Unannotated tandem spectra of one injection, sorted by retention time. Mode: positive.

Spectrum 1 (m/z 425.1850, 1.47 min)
425.1803, 100 / 107.0492, 28 / 157.0474, 19 / 185.0423, 5 / 309.0940, 2 / 319.1000, 2 / 129.0313, 2

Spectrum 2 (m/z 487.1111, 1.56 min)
107.0493, 100 / 295.0340, 76 / 219.0179, 69 / 277.0235, 63 / 383.0667, 63 / 237.0289, 45 / 193.0022, 19 / 201.0077, 8 / 441.1455, 8 / 217.0015, 7 / 170.9971, 6 / 247.0109, 6 / 158.9967, 5 / 160.9761, 5

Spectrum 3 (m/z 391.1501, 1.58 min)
391.1490, 100 / 149.0237, 30 / 204.0629, 14 / 206.0428, 13 / 221.0674, 5 / 373.1389, 2 / 359.1227, 2 / 167.0347, 2 / 229.1059, 2

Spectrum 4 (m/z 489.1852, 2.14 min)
489.1845, 100 / 125.1074, 36 / 365.0844, 14 / 305.0629, 1

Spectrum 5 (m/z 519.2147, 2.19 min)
204.0657, 100 / 177.0547, 91 / 145.0285, 20 / 181.0530, 18 / 172.0394, 15 / 163.0422, 10 / 357.1455, 6 / 166.0863, 5 / 133.0316, 4 / 138.0914, 4 / 339.1068, 4 / 321.0978, 3 / 190.0497, 3 / 136.0760, 2

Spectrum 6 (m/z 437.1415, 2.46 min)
437.1408, 100 / 163.0392, 20 / 113.0710, 15

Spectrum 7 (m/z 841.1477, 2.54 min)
387.0397, 100 / 369.0291, 89 / 393.0288, 32 / 795.1456, 27 / 351.0208, 25 / 411.0389, 22 / 399.0404, 20 / 675.1068, 11 / 453.0478, 11 / 693.1113, 9 / 405.0533, 8 / 381.0287, 7 / 471.0598, 7 / 259.8087, 6

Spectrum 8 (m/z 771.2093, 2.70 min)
177.0548, 100 / 313.0703, 33 / 283.0602, 23 / 145.0285, 23 / 337.0708, 17 / 433.1131, 9 / 415.1029, 8 / 397.0927, 8 / 367.0822, 8 / 379.0820, 7 / 321.0987, 6 / 212.0918, 5 / 194.0816, 5 / 371.1246, 4

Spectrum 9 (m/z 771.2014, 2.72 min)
177.0548, 100 / 313.0703, 35 / 283.0594, 20 / 145.0284, 17 / 337.0703, 16 / 415.1026, 9 / 182.0816, 8 / 367.0822, 7 / 212.0921, 7 / 433.1153, 7 / 379.0823, 7 / 371.1253, 7 / 397.0916, 6 / 194.0816, 6

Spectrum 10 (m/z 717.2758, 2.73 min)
528.1743, 100 / 717.2753, 79 / 685.2495, 25 / 375.0958, 16 / 180.0636, 16 / 179.0551, 13 / 560.1988, 12 / 502.1944, 11 / 484.1840, 8 / 204.0640, 6 / 500.1791, 6 / 460.1824, 3 / 380.1349, 3 / 361.1374, 2

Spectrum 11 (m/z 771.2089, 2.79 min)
177.0548, 100 / 313.0704, 61 / 283.0605, 38 / 337.0711, 31 / 145.0286, 26 / 433.1131, 15 / 415.1038, 14 / 379.0833, 14 / 367.0812, 12 / 397.0916, 10 / 349.0729, 7 / 271.0608, 4 / 361.0685, 3 / 309.0742, 3

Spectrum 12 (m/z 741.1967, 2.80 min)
147.0443, 100 / 313.0710, 60 / 283.0599, 41 / 337.0717, 34 / 367.0823, 20 / 433.1127, 14 / 415.1030, 12 / 204.0655, 7 / 379.0815, 7 / 177.0550, 6 / 397.0915, 6 / 329.0658, 6 / 131.0496, 5 / 299.0558, 4

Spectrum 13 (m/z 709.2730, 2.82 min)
204.0658, 100 / 339.0979, 65 / 371.1241, 14 / 172.0396, 12 / 536.2075, 10 / 357.1090, 10 / 166.0874, 10 / 357.1457, 9 / 323.1026, 8 / 495.1634, 7 / 311.1021, 7 / 138.0914, 6 / 504.1768, 5 / 338.0890, 5

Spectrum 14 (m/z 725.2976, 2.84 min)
371.1241, 100 / 339.0986, 43 / 204.0655, 31 / 536.2050, 28 / 166.0860, 27 / 138.0912, 18 / 357.1087, 17 / 504.1770, 13 / 301.1180, 12 / 194.0814, 10 / 496.1715, 10 / 319.1284, 6 / 212.0908, 6 / 523.2316, 6

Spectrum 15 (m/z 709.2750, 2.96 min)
204.0657, 100 / 520.2081, 80 / 367.1292, 38 / 339.1340, 28 / 552.2343, 24 / 355.1291, 17 / 325.1182, 16 / 172.0393, 15 / 488.1815, 11 / 357.1450, 10 / 318.1210, 9 / 166.0863, 8 / 335.1011, 7 / 300.1101, 7

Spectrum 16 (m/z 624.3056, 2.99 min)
177.0548, 100 / 207.0648, 31 / 145.0283, 17 / 175.0387, 15 / 121.0645, 7 / 163.0392, 6 / 261.0350, 5 / 137.0584, 4 / 134.8523, 4 / 77.8830, 3 / 127.8891, 3

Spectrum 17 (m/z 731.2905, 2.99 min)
542.1900, 100 / 516.2107, 60 / 574.2164, 39 / 731.2903, 35 / 699.2650, 31 / 514.1954, 21 / 498.2007, 18 / 351.1322, 11 / 389.1102, 10 / 483.1767, 9 / 484.1842, 7 / 367.1295, 7 / 470.2079, 7 / 339.1338, 7

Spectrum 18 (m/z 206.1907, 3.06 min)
206.1906, 100 / 178.1310, 15 / 116.0530, 7 / 122.0679, 4 / 129.9824, 4

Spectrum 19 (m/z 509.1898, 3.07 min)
463.1854, 100 / 349.1534, 47 / 331.1428, 27 / 219.0180, 13 / 98.9754, 8 / 237.0288, 3 / 158.9964, 3 / 170.9965, 2

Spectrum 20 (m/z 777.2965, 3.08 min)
530.1895, 100 / 556.1690, 48 / 588.1983, 36 / 745.2692, 27 / 713.2457, 25 / 562.2178, 18 / 512.1815, 15 / 515.1688, 12 / 777.2996, 12 / 298.0688, 8 / 620.2245, 6 / 338.0641, 4 / 528.1756, 3 / 544.2085, 3

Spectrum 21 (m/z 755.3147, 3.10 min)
566.2137, 100 / 534.1872, 56 / 598.2394, 55 / 276.0867, 16 / 506.1935, 16 / 641.2286, 14 / 315.1337, 11 / 673.2487, 11 / 584.2241, 10 / 303.1345, 9 / 339.0992, 9 / 136.0764, 5 / 285.1232, 4 / 108.0809, 4

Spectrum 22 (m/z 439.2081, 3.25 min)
271.1078, 100 / 287.1038, 50 / 299.1026, 39 / 335.1244, 37 / 245.0913, 34 / 317.1132, 29 / 318.1221, 28 / 229.0973, 25 / 281.0920, 25 / 305.1134, 23 / 257.0927, 22 / 300.1115, 19 / 304.0792, 16 / 243.1127, 14

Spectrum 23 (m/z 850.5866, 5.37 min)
184.0736, 100 / 573.4894, 16 / 86.0967, 15 / 125.0000, 5 / 185.0771, 3 / 95.0858, 3 / 81.0702, 3 / 93.0702, 2

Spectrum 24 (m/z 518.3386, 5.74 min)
375.1722, 100 / 431.2343, 53 / 319.1092, 49 / 487.2966, 34 / 263.0469, 22 / 518.3419, 10

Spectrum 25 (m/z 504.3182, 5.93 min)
375.1726, 100 / 319.1095, 40 / 431.2351, 39 / 487.2988, 23 / 263.0471, 22 / 361.1930, 21 / 417.2547, 8 / 473.3167, 7 / 305.1316, 4

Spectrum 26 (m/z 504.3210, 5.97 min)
375.1724, 100 / 431.2342, 43 / 319.1092, 41 / 487.2966, 20 / 263.0469, 16 / 435.1469, 3

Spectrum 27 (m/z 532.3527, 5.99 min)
375.1714, 100 / 431.2345, 49 / 319.1089, 43 / 487.2979, 36 / 532.3549, 33 / 263.0455, 21 / 261.0241, 4 / 504.1694, 3 / 405.3330, 3 / 451.1368, 3 / 448.3520, 3

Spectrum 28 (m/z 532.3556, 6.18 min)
375.1721, 100 / 431.2340, 47 / 319.1119, 33 / 532.3548, 33 / 487.2981, 26 / 263.0473, 11 / 276.3115, 7 / 475.3944, 5 / 339.0781, 5

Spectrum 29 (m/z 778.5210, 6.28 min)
589.4471, 100 / 277.1799, 77 / 137.0596, 48 / 184.0732, 36 / 621.4731, 22 / 295.1909, 20 / 231.1745, 16 / 249.1855, 13 / 332.2675, 8 / 331.2634, 6 / 666.5135, 6 / 203.1796, 5 / 135.1168, 5 / 111.0439, 5

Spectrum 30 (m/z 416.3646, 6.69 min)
151.0754, 100 / 416.3648, 87 / 191.1067, 30 / 150.0676, 28 / 152.0835, 10 / 164.0833, 4 / 177.0913, 4 / 122.0726, 4 / 205.1220, 3 / 123.0806, 2 / 135.0800, 2

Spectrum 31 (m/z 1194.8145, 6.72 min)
259.1693, 100 / 260.1726, 62 / 219.1738, 37 / 563.2308, 22 / 203.1065, 19 / 675.3550, 15 / 619.2902, 11 / 731.4090, 11 / 729.2892, 11 / 163.1114, 10 / 261.1747, 7 / 415.1757, 5 / 107.0492, 4 / 1048.6642, 4

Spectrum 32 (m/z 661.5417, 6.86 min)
331.2632, 100 / 661.5428, 55 / 179.1433, 45 / 313.2753, 7 / 95.0858, 6 / 303.2675, 5 / 81.0700, 5 / 501.7371, 4 / 254.2472, 4 / 232.2405, 4 / 526.4088, 4 / 76.0672, 3 / 157.1025, 3

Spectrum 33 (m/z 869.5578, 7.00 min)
533.2550, 100 / 593.2762, 87 / 869.5522, 57 / 592.2648, 28 / 460.2252, 8 / 743.2483, 5 / 459.2164, 5 / 414.2106, 5

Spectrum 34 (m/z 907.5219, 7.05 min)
569.2043, 100 / 629.2233, 45 / 597.1961, 18 / 628.2192, 17 / 496.1705, 13 / 495.1634, 12 / 541.2102, 11 / 441.1913, 5 / 467.1728, 4 / 83.0860, 3 / 264.1663, 3 / 679.2776, 3 / 125.1266, 3 / 86.1142, 3

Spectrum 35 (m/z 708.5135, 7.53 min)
495.2662, 100 / 439.2039, 62 / 607.3918, 47 / 551.3293, 47 / 663.4544, 36 / 383.1413, 34 / 327.0781, 16 / 596.4722, 4

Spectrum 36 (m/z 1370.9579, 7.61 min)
663.4532, 100 / 495.2661, 90 / 607.3920, 63 / 551.3298, 51 / 439.2038, 45 / 383.1387, 21 / 708.5070, 11 / 1113.7434, 4 / 815.5903, 4 / 495.3380, 4 / 766.7475, 4 / 96.9561, 3 / 1068.6609, 3 / 162.0460, 3

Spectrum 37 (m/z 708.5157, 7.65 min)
495.2667, 100 / 439.2036, 57 / 551.3284, 54 / 607.3904, 53 / 663.4536, 38 / 383.1412, 33 / 596.4718, 22 / 134.9819, 19 / 327.0785, 14 / 95.0861, 3 / 327.0412, 3 / 538.8559, 3 / 574.4878, 3 / 292.1170, 3

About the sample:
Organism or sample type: Cucumis melo
Instrument: Q Exactive
This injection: treatment: Pseudomonas 1606; material: leaf 4
Dataset: bacterized plants
Keywords: Bacterized plants
